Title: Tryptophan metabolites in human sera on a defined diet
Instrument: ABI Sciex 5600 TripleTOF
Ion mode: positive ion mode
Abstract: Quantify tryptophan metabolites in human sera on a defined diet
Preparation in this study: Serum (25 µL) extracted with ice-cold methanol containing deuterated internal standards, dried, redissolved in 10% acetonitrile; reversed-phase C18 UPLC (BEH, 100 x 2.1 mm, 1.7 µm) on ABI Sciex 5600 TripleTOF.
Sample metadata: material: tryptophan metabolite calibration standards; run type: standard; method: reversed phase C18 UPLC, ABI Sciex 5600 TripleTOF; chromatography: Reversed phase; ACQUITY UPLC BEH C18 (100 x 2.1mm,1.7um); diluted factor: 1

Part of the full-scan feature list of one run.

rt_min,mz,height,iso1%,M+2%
18.48,323.189,1.1e2,-,-
18.48,201.100,1.1e2,-,-
18.48,57.056,8.5e1,-,-
18.48,79.005,7.5e1,-,-
18.48,123.128,7.2e1,-,-
18.48,80.949,6.9e1,-,-
18.48,158.100,6.5e1,-,-
18.48,93.078,6.3e1,-,-
18.48,177.074,5.2e1,-,-
18.48,100.084,4.8e1,-,-
18.48,100.122,4.6e1,-,-
18.52,373.322,2.0e2,-,-
18.52,309.168,1.6e2,-,-
18.52,113.144,1.5e2,-,-
18.52,283.299,1.5e2,-,-
18.52,339.186,1.3e2,-,-
18.52,92.045,1.2e2,-,-
18.52,277.177,1.2e2,-,-
18.52,165.108,1.1e2,-,-
18.52,221.141,1.1e2,-,-
18.52,437.402,1.0e2,-,-
18.52,301.112,1.0e2,-,-
18.52,174.101,9.0e1,-,-
18.52,203.075,8.6e1,-,-
18.52,245.167,8.6e1,-,-
18.52,102.964,8.6e1,-,-
18.52,145.138,8.0e1,-,-
18.52,105.963,7.1e1,-,-
18.52,219.130,6.8e1,-,-
18.52,141.105,6.5e1,-,-
18.52,214.141,5.9e1,-,-
18.52,87.069,5.5e1,-,-
18.55,251.212,2.0e2,-,-
18.55,405.328,1.3e2,-,-
18.55,307.195,1.2e2,-,-
18.55,327.243,1.1e2,-,-
18.55,281.284,1.0e2,-,-
18.55,265.138,1.0e2,-,-
18.55,229.167,9.8e1,-,-
18.55,207.158,8.0e1,-,-
